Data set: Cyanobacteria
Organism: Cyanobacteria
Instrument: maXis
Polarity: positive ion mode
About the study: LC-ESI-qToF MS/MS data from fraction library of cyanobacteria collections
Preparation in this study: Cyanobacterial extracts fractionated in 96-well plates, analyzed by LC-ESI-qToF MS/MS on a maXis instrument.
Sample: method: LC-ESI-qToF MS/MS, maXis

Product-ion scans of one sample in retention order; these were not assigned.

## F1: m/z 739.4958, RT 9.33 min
M/Z           INTENSITY (%)
===========================
275.2039      21
285.2402      57
286.2363      18
439.3383      28
440.3413      19
479.3685      41
524.3352      58
525.3360      61
559.4291      24
577.4417      25
735.5249      100
736.5306      57
737.4506      18
737.5339      53

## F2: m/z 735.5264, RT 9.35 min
M/Z           INTENSITY (%)
===========================
229.1437      3
285.2415      6
439.3422      3
469.2839      3
479.3691      4
480.3832      3
524.3337      67
525.3370      35
559.4405      5
703.4791      3
735.5267      100

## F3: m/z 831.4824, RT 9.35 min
M/Z           INTENSITY (%)
===========================
190.7746      9
299.0751      9
373.1155      10
441.2357      11
469.2686      12
518.2947      9
632.3559      10
743.4446      9
763.4973      100
764.4923      52
765.5001      14
785.4742      15
786.4731      13
829.5047      21

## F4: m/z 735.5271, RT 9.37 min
M/Z           INTENSITY (%)
===========================
285.2439      5
524.3344      76
525.3369      31
526.3374      6
735.5271      100

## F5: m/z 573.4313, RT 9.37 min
M/Z           INTENSITY (%)
===========================
171.0287      6
252.1662      5
275.2043      7
283.2526      5
285.2397      7
313.2784      6
314.2161      5
538.4833      6
539.3519      7
541.4154      7
559.4456      5
571.4195      7
571.4677      6
573.4300      100

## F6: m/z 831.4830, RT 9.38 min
M/Z           INTENSITY (%)
===========================
212.1986      7
299.0712      10
314.2338      8
314.2902      8
396.1585      8
469.2740      14
535.2858      9
543.2944      7
616.3868      9
763.5010      100
764.4971      28
765.5037      18
785.4766      8
829.5022      19

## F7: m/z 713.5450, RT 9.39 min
M/Z           INTENSITY (%)
===========================
212.2000      17
246.1488      14
264.1590      36
285.2425      10
452.3150      23
453.3156      11
470.3239      33
502.3499      37
503.3568      18
504.3706      8
681.5177      20
682.5210      12
711.4905      8
713.5449      100

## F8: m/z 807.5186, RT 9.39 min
M/Z           INTENSITY (%)
===========================
199.0546      11
469.2757      19
496.2918      9
497.3062      18
533.2755      11
551.2701      10
579.3071      12
692.3947      9
717.4169      10
764.5202      9
803.4899      15
804.4926      13
805.5036      80
807.5186      100

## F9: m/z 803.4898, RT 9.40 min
M/Z           INTENSITY (%)
===========================
184.1204      16
301.0843      17
313.2695      19
493.2799      35
497.3093      27
551.2740      27
562.4487      16
717.4139      26
718.4288      21
736.5346      16
787.4971      18
800.5175      18
801.4673      17
803.4914      100

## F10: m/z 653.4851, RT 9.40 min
M/Z           INTENSITY (%)
===========================
193.1235      15
211.1306      21
221.0831      11
281.1962      11
285.2438      31
442.2930      62
443.2923      21
465.2304      18
495.3610      18
496.3637      13
565.2405      19
566.2527      20
639.4038      12
653.4845      100

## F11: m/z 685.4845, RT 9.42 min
M/Z           INTENSITY (%)
===========================
129.0578      7
175.1317      6
212.1986      10
297.1803      7
303.2057      7
317.1903      6
339.1888      6
453.1149      6
550.9649      5
603.5233      5
650.3699      6
681.5237      8
682.5214      7
685.4857      100

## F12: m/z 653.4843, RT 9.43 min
M/Z           INTENSITY (%)
===========================
167.1029      9
373.6500      9
421.2350      10
430.3275      9
442.2934      49
443.2867      20
465.2311      13
479.2529      14
565.2422      19
614.3528      9
639.3978      10
650.4555      13
650.5098      11
653.4835      100

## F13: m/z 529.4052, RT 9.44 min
M/Z           INTENSITY (%)
===========================
160.0874      5
183.0795      5
185.0128      4
226.9456      5
253.1660      7
275.1186      5
275.1945      4
341.1858      5
361.1443      5
381.7224      5
395.2361      5
458.8311      5
462.3080      5
529.4050      100

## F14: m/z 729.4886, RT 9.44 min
M/Z           INTENSITY (%)
===========================
146.9755      5
247.2098      4
264.1618      8
470.3235      7
524.3314      4
531.3641      5
563.4498      5
564.4383      5
684.6189      5
713.5447      7
725.5093      8
726.4946      13
727.4724      10
729.4896      100

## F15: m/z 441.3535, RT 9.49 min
M/Z           INTENSITY (%)
===========================
117.0679      7
123.9674      9
133.1024      6
160.0723      6
163.1134      8
165.0229      6
193.1931      6
215.0611      6
297.2009      6
331.1362      7
424.2632      8
438.4954      8
438.7284      6
441.3539      100

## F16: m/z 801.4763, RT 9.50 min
M/Z           INTENSITY (%)
===========================
226.9474      65
313.2746      70
315.1075      74
390.1837      58
461.3755      50
470.1969      50
495.2892      100
497.3034      64
551.2764      59
677.3884      96
735.4576      50
797.4308      53
798.2122      51
799.5453      78

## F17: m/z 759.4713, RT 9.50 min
M/Z           INTENSITY (%)
===========================
151.1134      24
184.0719      22
293.2141      46
367.2613      22
369.1164      21
469.2757      100
481.3434      24
490.2869      21
578.4584      26
595.3319      21
697.5443      23
755.4869      25
756.4945      27
757.2419      22

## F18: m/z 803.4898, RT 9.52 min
M/Z           INTENSITY (%)
===========================
313.2703      45
333.2037      76
455.1890      42
495.2893      100
497.3071      97
507.4021      48
551.2793      94
553.2882      38
639.3771      40
677.3875      42
719.4500      47
720.4270      47
801.4695      39
803.4922      80

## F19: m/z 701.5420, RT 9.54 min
M/Z           INTENSITY (%)
===========================
158.9611      7
226.9517      6
353.0811      7
421.7373      4
430.9117      21
466.5363      5
472.3456      5
490.3493      30
491.3484      12
492.3578      4
634.4891      5
698.4733      9
699.4672      8
701.5415      100

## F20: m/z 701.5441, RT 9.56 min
M/Z           INTENSITY (%)
===========================
226.9490      3
430.9148      3
490.3484      48
491.3535      18
492.3571      4
494.5618      2
698.4493      2
698.4845      2
699.4734      4
701.5414      100

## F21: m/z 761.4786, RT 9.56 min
M/Z           INTENSITY (%)
===========================
179.1074      6
241.1420      6
286.2415      9
288.0323      7
469.2761      28
489.2436      12
533.2662      9
535.2856      6
542.2999      6
566.3897      8
585.4504      9
758.4785      6
759.5033      20
761.4786      100

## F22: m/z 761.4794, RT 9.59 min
M/Z           INTENSITY (%)
===========================
158.9638      4
161.1278      4
221.1543      5
311.2576      8
315.1923      9
331.1129      5
337.2739      5
469.2777      19
533.2739      9
585.4468      5
603.4689      6
757.4818      5
759.4946      14
761.4808      100

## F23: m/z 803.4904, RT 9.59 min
M/Z           INTENSITY (%)
===========================
313.2721      24
495.2923      62
496.2939      33
497.3105      100
498.3091      32
551.2860      59
552.2815      28
679.3951      88
680.4072      36
719.4255      37
759.4634      42
760.4670      30
787.4908      25
803.4987      72

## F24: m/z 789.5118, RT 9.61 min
M/Z           INTENSITY (%)
===========================
105.0680      2
311.2517      2
313.2733      4
315.1023      2
317.2102      3
335.2482      3
495.2912      10
496.2989      3
497.2964      3
535.2851      7
536.2915      2
787.5093      7
787.5323      8
789.5110      100

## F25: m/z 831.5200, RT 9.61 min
M/Z           INTENSITY (%)
===========================
362.2352      11
497.3086      15
519.2974      16
553.2891      12
591.2919      12
743.4354      16
744.4557      11
761.4703      11
763.4999      19
764.5327      15
813.5065      21
828.4797      13
829.5063      34
831.5224      100

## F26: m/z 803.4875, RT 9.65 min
M/Z           INTENSITY (%)
===========================
212.2093      25
314.2831      22
469.2780      21
497.3057      23
511.2995      17
579.3155      19
593.3424      18
619.3403      18
623.4384      20
760.4770      18
800.4478      26
800.5950      18
801.5459      19
803.4904      100

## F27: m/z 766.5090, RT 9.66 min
M/Z           INTENSITY (%)
===========================
239.1835      14
285.2404      28
469.2775      53
470.2792      37
536.2897      23
537.2945      14
539.0469      14
604.4606      14
604.5089      16
759.0776      14
762.4849      43
763.4955      86
764.4957      53
766.5140      100

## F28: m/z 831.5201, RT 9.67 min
M/Z           INTENSITY (%)
===========================
226.9491      10
301.0987      8
497.3052      9
521.3046      10
703.3952      18
761.4746      15
762.4838      14
763.4907      13
765.5038      14
766.5415      11
785.4842      8
813.5004      7
829.5002      23
831.5209      100

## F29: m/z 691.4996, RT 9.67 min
M/Z           INTENSITY (%)
===========================
234.1846      13
301.7299      10
359.1469      9
382.3369      11
423.1529      8
480.3077      80
481.3071      18
481.4066      9
482.3204      11
494.3319      9
623.4865      8
689.3841      10
689.4860      9
691.5009      100

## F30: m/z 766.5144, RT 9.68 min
M/Z           INTENSITY (%)
===========================
97.1012       14
226.9514      24
275.1997      11
279.2039      12
285.2402      13
301.0976      13
469.2760      46
583.4310      21
584.4416      13
603.4574      15
762.4730      16
763.4933      72
764.4981      54
766.5130      100
